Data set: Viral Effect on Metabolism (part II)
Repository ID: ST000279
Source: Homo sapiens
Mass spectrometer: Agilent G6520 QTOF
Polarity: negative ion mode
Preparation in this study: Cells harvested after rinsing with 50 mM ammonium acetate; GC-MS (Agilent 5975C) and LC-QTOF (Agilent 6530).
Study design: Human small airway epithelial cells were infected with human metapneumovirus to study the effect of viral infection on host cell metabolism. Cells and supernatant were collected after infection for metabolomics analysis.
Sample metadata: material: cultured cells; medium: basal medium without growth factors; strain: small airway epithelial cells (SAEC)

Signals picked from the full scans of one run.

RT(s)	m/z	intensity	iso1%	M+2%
184	537.249	1.3e3	-	-
184	818.392	1.3e3	-	-
185	344.980	2.2e3	-	-
185	641.249	2.1e3	38	-
185	281.030	1.6e3	-	-
186	381.084	2.2e3	-	-
186	316.116	1.5e3	-	-
187	792.378	2.9e3	-	-
187	421.404	2.6e3	-	-
187	621.279	1.6e3	-	-
187	474.260	1.5e3	-	-
187	349.204	1.5e3	-	-
188	247.049	3.7e3	-	-
188	395.387	3.5e3	-	-
188	287.099	1.4e3	-	-
189	681.315	2.4e3	40	-
189	439.377	1.2e3	-	-
190	405.107	2.6e3	-	-
190	257.048	1.3e3	-	-
190	425.361	1.3e3	-	-
191	244.984	1.3e3	-	-
192	233.046	2.9e3	-	-
192	337.230	2.3e3	-	-
192	202.054	1.7e3	-	-
192	431.102	1.6e3	-	-
192	522.174	1.2e3	-	-
192	294.983	1.2e3	-	-
193	271.084	3.7e3	-	-
193	250.145	2.7e3	-	-
193	176.985	1.3e3	-	-
194	242.078	1.4e3	-	-
194	267.089	1.2e3	-	-
194	481.296	1.2e3	-	-
195	391.357	2.7e3	41	-
195	361.006	1.4e3	-	-
195	547.418	1.2e3	-	-
196	460.239	3.3e3	-	-
196	251.134	2.1e3	-	-
196	645.316	2.1e3	49	-
196	545.403	1.4e3	-	-
196	397.332	1.4e3	-	-
197	180.991	3.8e3	-	-
197	183.014	3.6e3	-	-
197	433.291	1.5e3	-	-
197	504.164	1.3e3	-	-
197	165.021	1.3e3	-	-
197	351.097	1.3e3	-	-
198	476.163	2.0e3	-	-
198	244.987	1.5e3	-	-
198	448.254	1.3e3	-	-
198	707.450	1.2e3	-	-
199	528.160	3.5e3	-	-
199	398.118	3.2e3	-	-
199	365.100	2.3e3	-	-
199	243.066	1.5e3	-	-
199	415.039	1.2e3	-	-
199	447.244	1.2e3	-	-
200	363.325	3.5e3	33	-
200	321.202	1.3e3	-	-
203	494.184	3.9e3	32	-
203	413.127	3.8e3	-	-
203	617.284	2.2e3	-	-
204	237.111	1.8e3	-	-
204	287.101	1.3e3	-	-
204	410.221	1.3e3	-	-
204	192.071	1.3e3	-	-
204	361.309	1.3e3	-	-
204	510.159	1.2e3	-	-
205	130.993	3.3e3	-	-
205	194.988	1.9e3	-	-
205	369.297	1.2e3	-	-
205	370.285	1.1e3	-	-
206	432.209	3.3e3	30	-
206	212.085	2.5e3	-	-
206	170.080	1.6e3	-	-
206	836.301	1.6e3	-	-
206	495.192	1.2e3	-	-
207	356.174	3.1e3	-	-
207	909.546	3.0e3	-	-
207	135.971	1.3e3	-	-
207	388.814	1.2e3	-	-
207	358.161	1.2e3	-	-
207	226.078	1.1e3	-	-
208	85.030	2.9e3	-	-
208	313.235	1.8e3	-	-
208	531.164	1.4e3	-	-
208	222.135	1.3e3	-	-
209	911.561	3.2e3	61	-
209	899.593	1.8e3	70	103
210	283.030	3.3e3	-	-
210	325.276	2.1e3	-	-
210	536.316	1.4e3	-	-
210	549.326	1.2e3	-	-
211	329.266	3.6e3	-	-
211	551.200	2.3e3	-	-
211	385.079	1.6e3	-	-
211	132.092	1.5e3	-	-
211	291.101	1.4e3	-	-
211	287.102	1.3e3	-	-
212	365.263	1.6e3	-	-
